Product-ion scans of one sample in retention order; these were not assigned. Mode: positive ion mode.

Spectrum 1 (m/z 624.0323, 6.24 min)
393.9685 3
413.9743 3
415.9689 2
455.9845 3
475.9914 4
477.9866 5
540.0045 13
558.0147 5
622.0284 100
624.0316 3

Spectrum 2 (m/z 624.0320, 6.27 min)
393.9688 3
415.9709 2
455.9857 3
475.9908 3
477.9880 7
540.0040 14
558.0142 5
622.0284 100
624.0308 3

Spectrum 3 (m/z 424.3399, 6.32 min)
91.0526 7
97.0646 7
105.0826 8
107.0828 8
123.1158 10
128.1063 8
130.9203 8
133.0975 8
137.0052 8
144.1025 25
163.1455 7
184.0693 9
199.0979 8
207.0373 9
239.1233 8
294.2209 9
300.9002 8
300.9899 9
337.2063 10
339.1926 8
366.2571 9
424.3405 100

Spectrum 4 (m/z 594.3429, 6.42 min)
109.1010 5
115.0367 10
121.0993 7
124.9992 12
135.1145 8
137.1309 8
155.0088 8
167.0455 5
184.0718 100
185.0765 8
189.0750 5
265.2477 9
305.2604 5
338.1463 5
339.2894 9
453.3189 44
454.3222 16
455.3368 6
456.3412 5
473.7180 5
478.3419 5
521.1320 5

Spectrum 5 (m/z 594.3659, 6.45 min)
69.9235 3
121.0670 3
138.0845 3
149.1360 3
166.0613 3
171.0599 3
184.0722 100
185.0716 12
190.0785 2
215.0823 2
247.2368 4
265.2501 2
366.1809 3
395.1580 3
423.4448 3
453.3163 19
454.3203 3
455.3242 5
478.3455 3
495.1190 3
501.7178 3
518.3812 3

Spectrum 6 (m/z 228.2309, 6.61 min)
91.0526 8
117.9360 7
131.0841 6
133.9671 9
136.9330 7
145.9279 11
149.0697 7
150.0616 6
156.9694 6
157.0990 6
164.9173 7
165.1191 5
183.0683 5
186.1282 6
186.2182 7
187.9251 6
189.0385 6
199.0670 6
214.1271 7
225.0543 7
225.0782 8
228.2304 100

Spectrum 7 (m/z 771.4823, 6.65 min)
133.0739 4
173.1139 3
177.1094 5
183.0738 3
184.0726 17
194.0979 3
202.1131 3
248.2067 3
277.1518 3
292.2318 3
295.8836 3
320.2665 3
337.2185 3
436.3154 3
438.2524 3
469.2207 3
487.2028 3
623.1152 3
631.5840 3
638.2706 3
766.8669 3
771.4818 100

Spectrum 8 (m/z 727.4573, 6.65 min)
95.0912 2
97.0999 2
103.9872 2
109.1006 2
133.0866 2
156.1164 2
184.0707 3
207.1660 2
230.1132 2
293.1342 2
339.2862 5
416.2440 2
427.0849 2
438.2868 2
460.1667 2
499.1744 2
522.7669 2
558.7001 2
596.8081 3
682.5164 2
724.5436 2
727.4564 100

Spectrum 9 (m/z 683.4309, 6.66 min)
140.0664 3
149.0989 2
184.0735 12
200.1026 5
215.1639 2
239.1312 2
271.1490 2
294.0469 2
303.0175 2
368.3026 2
372.2216 2
391.2440 2
393.3542 2
419.1752 4
459.6636 2
486.7487 2
487.2773 2
509.0956 2
574.6888 3
597.3123 2
622.0198 6
683.4289 100

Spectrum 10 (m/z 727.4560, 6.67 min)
116.0717 3
119.0892 3
123.1184 3
184.0749 4
185.0748 2
308.9598 2
339.2876 4
340.0570 2
340.2073 2
371.1654 2
412.1741 2
419.1782 3
422.1941 2
425.0702 2
433.3351 2
462.1771 2
463.2589 2
481.0446 2
482.1745 2
641.3425 3
680.6481 2
727.4565 100

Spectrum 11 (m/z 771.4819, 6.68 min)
184.0714 14
270.1447 2
294.9338 3
303.1386 3
313.1421 2
328.1799 2
337.2952 2
348.0800 2
387.1461 3
396.0791 2
435.2229 2
450.9981 2
477.2245 2
508.2708 2
513.0051 2
584.5274 2
622.0310 3
629.5460 2
741.6899 2
755.1815 2
755.3836 2
771.4833 100

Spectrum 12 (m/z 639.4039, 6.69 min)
104.1088 2
133.0646 2
134.0869 1
140.0841 2
169.0812 2
177.1146 2
184.0710 9
223.1410 2
287.1436 2
294.3026 2
328.1907 2
337.7260 2
375.2011 2
376.2067 2
417.8675 2
427.7463 2
534.2916 2
553.2943 2
588.8416 2
602.0189 4
636.4615 2
639.4061 100

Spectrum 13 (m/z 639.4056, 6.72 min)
120.0826 1
133.0869 2
184.0737 4
184.1107 1
195.1015 1
230.1101 2
269.9683 1
271.9872 2
292.2295 1
328.1853 3
350.1971 2
352.2721 1
477.2272 2
553.3018 2
567.3095 2
597.1090 1
598.9708 1
602.0212 2
602.0591 1
609.9666 1
622.0137 2
639.4060 100

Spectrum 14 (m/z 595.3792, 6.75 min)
97.0979 1
121.0604 2
184.0706 3
186.0842 2
214.1149 1
234.1440 1
271.9857 2
295.1455 1
296.1606 1
301.1305 2
305.3333 1
331.2008 1
335.1241 2
383.2020 1
447.1985 1
455.3810 1
456.3766 2
477.2233 2
509.2679 4
519.9483 1
527.2850 1
595.3790 100

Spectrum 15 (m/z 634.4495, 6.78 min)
121.0639 30
133.0856 45
135.0835 13
147.0792 18
149.0926 16
165.0893 28
175.0973 11
177.1120 29
184.0714 79
191.1086 12
209.1146 16
247.2046 72
273.2218 13
291.2300 100
292.2342 26
301.1380 14
317.2406 11
335.1203 11
353.2967 11
491.2859 12
617.4203 14
634.4495 15

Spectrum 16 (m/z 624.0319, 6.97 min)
393.9678 3
455.9853 2
475.9910 3
477.9868 5
540.0037 12
558.0137 4
622.0286 100
624.0319 2

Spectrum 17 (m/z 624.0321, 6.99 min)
393.9690 3
413.9744 2
455.9858 3
475.9910 3
477.9876 4
540.0044 11
558.0139 4
622.0284 100
624.0332 2

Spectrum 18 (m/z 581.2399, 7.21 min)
125.0648 7
140.0640 9
147.1131 9
155.1197 7
177.1290 6
179.1060 12
184.0705 10
193.1206 8
215.1401 7
217.1543 10
219.1714 14
239.0458 10
261.1738 7
378.9145 7
393.0837 74
393.3583 7
394.0875 19
463.4560 7
469.1105 9
525.1770 29
526.1838 11
581.2416 100

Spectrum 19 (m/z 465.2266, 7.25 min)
141.9864 1
161.0920 2
202.9991 2
212.0946 1
217.1586 1
237.9936 1
259.0049 1
260.1572 1
273.0253 1
309.1136 5
327.2356 1
332.1220 1
339.8927 1
360.2602 1
365.7553 1
379.1523 2
409.1634 23
410.1692 5
411.1723 2
418.3227 1
463.2910 2
465.2258 100

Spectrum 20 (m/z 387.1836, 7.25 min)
78.0628 10
92.0321 10
101.0568 12
115.9624 11
119.0825 33
137.0304 13
138.1285 10
140.9886 13
149.0959 11
175.0098 100
176.0142 21
181.0184 20
193.0227 17
222.9140 10
227.0432 13
231.0682 19
239.1633 10
275.0632 35
309.2087 14
320.0645 10
331.1229 48
332.1253 10

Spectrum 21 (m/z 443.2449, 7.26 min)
139.0036 2
159.9514 2
175.0106 68
182.9303 2
193.0174 4
195.1395 3
199.0282 3
227.0424 4
231.0711 23
232.0713 3
256.1592 2
257.0444 2
265.7695 2
275.0611 25
276.0616 4
285.9814 2
331.1216 100
332.1253 16
332.1823 3
333.1341 4
387.1823 23
388.1905 4

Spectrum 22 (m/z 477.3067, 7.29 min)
133.8358 7
143.0827 6
152.9997 6
165.0392 6
184.0666 8
199.0883 6
208.0296 7
215.0605 7
227.8257 6
307.1743 6
310.0902 6
311.1802 9
323.1729 6
330.8470 7
337.1476 7
340.2812 10
346.2250 6
349.0380 6
354.0207 7
436.4894 6
438.1105 6
477.3069 100

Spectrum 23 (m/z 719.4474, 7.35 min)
90.0352 6
118.9548 6
119.0481 6
140.0748 8
150.0860 6
151.9229 6
184.0732 39
195.1129 7
214.0226 6
218.0955 6
239.2359 9
274.9655 5
350.2663 15
351.2478 100
351.2896 11
352.2511 16
367.1860 9
429.2815 7
441.1954 6
514.1946 7
576.9071 6
691.3787 7

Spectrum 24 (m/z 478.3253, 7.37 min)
100.9929 21
135.1179 26
137.0029 26
140.9206 21
156.0767 26
179.0245 24
195.9690 31
205.9661 22
224.0804 21
253.1351 25
279.1110 22
293.1342 22
306.8253 21
308.3243 22
311.2000 22
322.8329 22
337.2697 22
339.2238 25
339.2899 45
419.1161 23
421.2716 22
478.3212 100

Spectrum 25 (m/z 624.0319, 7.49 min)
393.9692 3
455.9849 2
475.9913 3
477.9875 5
540.0044 12
558.0137 5
622.0282 100
624.0322 2

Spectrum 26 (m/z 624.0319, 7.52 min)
331.9524 2
393.9683 3
415.9701 3
455.9865 3
475.9913 4
477.9873 5
540.0048 12
541.0059 2
558.0142 4
622.0285 100
624.0302 2

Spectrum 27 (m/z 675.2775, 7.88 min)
95.0929 10
98.9814 9
175.0126 9
179.1043 9
184.0720 82
186.0768 9
205.1539 14
213.1103 9
224.9113 10
236.1833 9
311.1649 9
335.1302 9
339.2511 9
350.2790 9
357.1051 10
361.2528 11
369.1730 9
377.1520 9
409.1773 17
581.2262 10
595.1873 10
675.2792 100

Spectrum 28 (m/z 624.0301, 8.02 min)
393.9692 4
413.9749 2
415.9709 2
455.9862 3
475.9909 3
477.9879 5
540.0042 12
558.0150 4
622.0283 100
624.0344 3

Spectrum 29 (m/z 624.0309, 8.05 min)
393.9689 3
413.9744 2
415.9703 2
455.9850 3
475.9920 3
477.9881 5
540.0042 13
558.0153 4
622.0284 100
624.0305 3

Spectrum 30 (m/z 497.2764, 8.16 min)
121.9215 9
129.1365 14
131.0227 11
133.0867 11
155.1147 10
184.0726 30
205.9234 9
220.8666 10
232.8896 10
235.0514 9
251.1939 14
254.0753 11
379.0151 10
385.1514 10
390.2265 11
400.2162 10
400.3554 10
440.9115 10
441.2205 46
442.2257 10
486.9967 12
497.2753 100

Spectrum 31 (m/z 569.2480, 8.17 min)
125.0937 9
161.0678 10
173.0538 9
194.1506 11
251.1939 9
266.2548 9
287.2189 11
290.9738 12
301.9632 14
310.9722 8
320.0674 10
339.1890 9
363.1725 14
378.1372 12
380.9099 9
409.4468 10
412.7839 10
430.9676 9
478.1196 10
504.3329 9
529.1904 9
569.2469 100

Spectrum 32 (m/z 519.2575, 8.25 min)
138.0495 11
184.0690 12
185.0722 11
186.0063 12
203.0468 11
220.1728 11
295.1968 11
307.1099 14
308.1149 12
324.9471 12
348.1098 12
348.2878 11
349.1898 14
362.2357 11
363.1706 30
365.1812 11
397.3026 12
414.2228 12
452.5065 12
476.2870 18
517.3935 18
519.2575 100

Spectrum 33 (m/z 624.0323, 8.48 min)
393.9678 2
415.9699 2
455.9868 2
475.9914 2
477.9877 5
540.0038 11
558.0151 3
622.0286 100
624.0312 3

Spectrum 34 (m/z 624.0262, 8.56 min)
331.9502 2
393.9651 4
413.9718 3
415.9680 2
455.9815 3
475.9886 4
477.9846 5
540.0002 12
541.0014 2
558.0095 4
622.0234 100
624.0281 2

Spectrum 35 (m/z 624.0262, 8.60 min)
331.9491 2
393.9651 3
413.9722 2
455.9807 3
475.9870 3
477.9832 6
539.9993 13
558.0105 4
622.0233 100
624.0253 2

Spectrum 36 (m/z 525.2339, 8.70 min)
151.1496 3
157.0617 3
159.0058 4
163.0110 5
182.8426 3
235.1215 3
313.1810 3
317.0022 3
321.2206 3
331.2079 3
339.2233 3
339.8043 3
361.2302 3
373.9742 4
391.1636 10
392.1768 4
392.2080 3
444.1885 3
451.0743 4
451.2981 4
522.2128 3
525.2343 100

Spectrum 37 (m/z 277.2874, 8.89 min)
54.9641 9
109.1020 12
121.0266 14
132.0396 9
133.1038 10
135.0879 12
149.0217 100
150.0235 21
152.9414 9
156.8883 18
173.1297 11
174.9009 10
177.9863 11
197.8771 9
197.9190 10
214.9834 10
218.1103 8
233.9010 8
235.8843 10
258.8312 9
260.1216 10
262.1355 8

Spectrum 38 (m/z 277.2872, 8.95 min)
85.1173 13
94.9922 13
107.0931 12
121.0309 20
149.0240 100
150.0269 12
157.0244 9
161.0930 10
167.9743 11
175.0022 8
180.9286 12
184.9317 12
186.9428 8
189.0223 9
192.0845 11
192.9201 8
193.1026 9
193.9679 9
195.9190 13
200.1203 12
243.8916 10
258.9238 11

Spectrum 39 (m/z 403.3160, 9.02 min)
115.9626 19
115.9819 9
117.9578 28
118.9606 9
124.9937 9
126.9626 9
134.9886 10
148.9922 9
158.9958 9
168.0027 9
171.1364 12
207.0431 9
254.9189 15
264.2735 14
270.9852 10
289.9420 13
311.9440 13
333.9396 10
349.1529 9
359.9884 9
375.9835 10
403.3141 100

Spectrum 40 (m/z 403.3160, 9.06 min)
98.9676 10
115.9631 12
117.9572 17
119.9542 12
131.9732 10
149.1321 14
172.0772 10
184.0819 9
189.0113 11
196.1249 9
197.0055 10
198.0084 11
222.0616 10
229.9173 12
232.0834 10
258.8854 9
291.9443 15
299.2011 11
311.9544 12
319.9821 9
337.1542 14
403.3176 100

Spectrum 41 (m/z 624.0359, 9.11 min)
393.9717 3
415.9732 2
455.9881 2
475.9946 3
477.9910 5
540.0076 10
558.0176 4
622.0324 100
624.0355 2

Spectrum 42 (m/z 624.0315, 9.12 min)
331.9515 2
393.9684 4
415.9706 2
455.9842 3
475.9925 3
477.9871 5
540.0046 12
558.0129 4
622.0282 100
624.0303 2

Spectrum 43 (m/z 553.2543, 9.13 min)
119.0825 4
153.0201 4
179.1017 4
184.0353 4
184.0704 9
186.9991 4
197.0809 5
211.1331 5
251.9065 4
268.9537 4
282.1747 5
299.2097 4
303.1561 5
307.2120 5
313.2061 11
332.2184 5
419.1831 11
504.3462 5
507.2588 4
549.5341 4
551.4164 4
553.2540 100

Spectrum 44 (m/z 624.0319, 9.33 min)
331.9529 2
393.9681 4
413.9751 3
415.9706 3
455.9858 3
475.9907 3
477.9856 6
540.0044 13
558.0132 5
622.0281 100
624.0309 3

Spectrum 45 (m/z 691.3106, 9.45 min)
145.0924 4
155.0109 4
184.0739 8
199.0168 5
222.0529 4
235.1278 4
239.1223 4
252.2664 4
283.1842 4
336.1794 4
339.2259 4
360.2603 4
393.1852 5
405.1867 5
426.3299 4
471.3464 4
520.4930 4
616.4058 4
618.5989 4
638.2713 4
689.3179 4
691.3092 100

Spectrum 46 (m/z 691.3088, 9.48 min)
179.9488 6
184.0725 18
221.1091 6
240.8498 6
261.2192 7
262.8055 6
313.2130 6
337.2774 7
349.2312 7
361.1916 6
369.1781 7
369.9530 7
377.1835 7
381.3022 8
393.1498 7
417.3321 6
437.2050 6
450.4038 6
483.2321 6
501.9635 6
517.8662 6
691.3091 100

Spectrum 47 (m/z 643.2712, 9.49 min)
111.1136 3
166.1326 3
184.0676 4
194.0066 3
195.0351 3
264.2615 3
301.2745 4
315.1908 3
316.9507 3
375.1594 5
376.1461 3
387.1938 3
458.1773 3
458.7589 3
555.2411 4
573.1726 4
576.1174 3
603.1987 3
621.3027 5
623.2985 5
640.2905 3
643.2709 100

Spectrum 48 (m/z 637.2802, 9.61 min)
147.1096 17
163.0096 4
227.0371 4
239.0382 7
283.0968 3
295.0958 6
337.0109 34
338.0140 5
351.1558 3
393.0710 37
394.0704 9
413.0309 4
469.0988 10
525.1599 36
526.1624 9
527.1699 4
581.2203 100
582.2227 32
582.2979 3
583.2274 6
603.5029 3
637.2798 29

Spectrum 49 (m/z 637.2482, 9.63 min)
141.0577 2
147.1034 10
162.9988 2
175.0005 2
189.1462 3
227.0250 2
239.0242 7
295.0796 3
336.9928 39
337.9976 7
393.0503 47
394.0563 7
469.0745 10
525.1329 48
526.1369 12
527.1382 2
581.1910 100
582.1933 32
583.1970 6
637.2469 41

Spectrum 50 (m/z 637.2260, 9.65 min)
147.0981 10
239.0154 7
295.0707 3
336.9804 46
337.9826 5
393.0357 47
394.0388 7
469.0569 8
525.1129 42
526.1151 10
527.1176 2
581.1690 100
582.1711 30
583.1727 5
637.2238 27

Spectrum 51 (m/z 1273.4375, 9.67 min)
525.1109 3
581.1688 30
582.1708 9
637.2244 100
638.2267 28
639.2288 6

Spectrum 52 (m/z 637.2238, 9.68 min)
147.0969 9
239.0145 6
295.0687 3
336.9790 41
337.9807 5
393.0337 49
394.0359 7
469.0541 10
470.0559 2
525.1098 49
526.1122 11
581.1662 100
582.1678 38
583.1705 6
637.2205 34

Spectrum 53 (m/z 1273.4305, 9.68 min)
525.1088 3
581.1646 34
582.1669 10
637.2202 100
638.2227 30
639.2241 6

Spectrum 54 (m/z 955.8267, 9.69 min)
336.9780 3
393.0325 6
525.1088 11
526.1124 3
581.1654 63
582.1670 20
583.1695 5
637.2196 100
638.2224 32
639.2231 7

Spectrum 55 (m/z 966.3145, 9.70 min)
336.9769 2
393.0341 7
525.1071 13
526.1133 3
581.1639 77
582.1662 19
583.1707 6
637.2189 95
638.2222 38
639.2253 12
640.2228 2
659.1976 100
660.1998 35
661.2012 7

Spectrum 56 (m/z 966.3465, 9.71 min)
327.1963 3
331.1555 4
336.9860 5
342.2669 2
393.0432 7
525.1241 11
526.1305 7
580.8434 3
581.1832 63
582.1863 23
583.1850 4
588.0609 2
636.8982 2
637.2391 100
638.2399 44
639.2433 11
659.2194 92
659.3317 3
660.2208 32
661.2269 8
662.2328 3
677.2285 2

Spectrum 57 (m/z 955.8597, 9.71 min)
186.0528 4
204.0631 6
321.2061 5
336.9833 7
383.0012 4
393.0466 24
394.0446 4
469.0753 4
525.1265 16
526.1277 5
528.4329 4
581.1838 100
582.1860 31
583.1849 8
634.2886 4
637.2393 99
638.2429 32
639.2434 11
640.2592 4
659.2168 13
659.3242 4
660.3606 4

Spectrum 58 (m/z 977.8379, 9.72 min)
525.1250 2
581.1815 5
637.2385 14
638.2433 6
659.2191 100
660.2231 44
661.2234 9
662.2254 4
678.2260 3
700.2466 2

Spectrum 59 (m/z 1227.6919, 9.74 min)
126.0499 14
138.0461 9
184.0623 9
186.0665 21
204.0763 100
264.2521 62
265.2538 21
282.2640 10
366.1202 16
502.4673 23
503.4713 8
504.4838 8
520.4796 75
521.4807 40
522.4788 9
682.5295 9
700.5266 7
844.5656 10
845.5654 10
846.5552 7
1006.6121 9
1209.6810 9

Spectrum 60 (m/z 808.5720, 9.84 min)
111.8820 3
124.9971 6
146.9791 21
164.9902 4
173.1675 3
174.2023 2
184.0702 100
185.0743 6
207.9911 3
267.2697 4
324.2535 3
368.0368 2
603.5301 8
605.5393 4
625.5096 10
626.5151 7
627.4562 4
627.5358 3
678.9692 2
749.4924 12
750.5018 4
808.5658 13

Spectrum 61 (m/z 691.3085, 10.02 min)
97.1019 5
140.0702 4
181.0303 6
184.0740 8
296.3012 4
299.2495 5
316.2208 4
320.1067 4
323.9127 4
351.2957 4
363.3037 4
385.2792 4
392.2004 4
392.8069 4
404.7066 4
482.0834 4
502.7340 4
511.2243 5
522.9538 4
649.2608 5
650.4617 4
691.3094 100

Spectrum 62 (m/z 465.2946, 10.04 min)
125.0471 10
135.1087 11
140.0655 10
142.0035 9
149.1379 11
163.1482 10
184.0677 21
185.0128 22
189.0075 11
189.1098 10
201.0240 11
252.0107 11
253.0310 12
263.9409 10
285.8059 10
291.2589 10
320.9893 10
364.0353 10
402.2311 12
408.7555 10
421.1618 11
465.2972 100

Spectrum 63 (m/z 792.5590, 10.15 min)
95.0852 3
124.9995 2
184.0709 100
185.0736 17
186.0747 7
247.2402 4
265.2529 6
267.2641 5
339.2841 3
341.3017 5
352.2832 4
354.2939 2
496.3289 2
605.5446 40
606.5472 23
607.5519 4
611.4580 3
612.4602 2
735.4593 3
756.5471 2
757.5452 3
789.6130 2

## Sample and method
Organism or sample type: Homo sapiens
Instrument: maXis
Preparation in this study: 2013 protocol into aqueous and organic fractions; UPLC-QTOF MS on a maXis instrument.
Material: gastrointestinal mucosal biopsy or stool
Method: organic extract, maXis
Study: Human dataset
Accession: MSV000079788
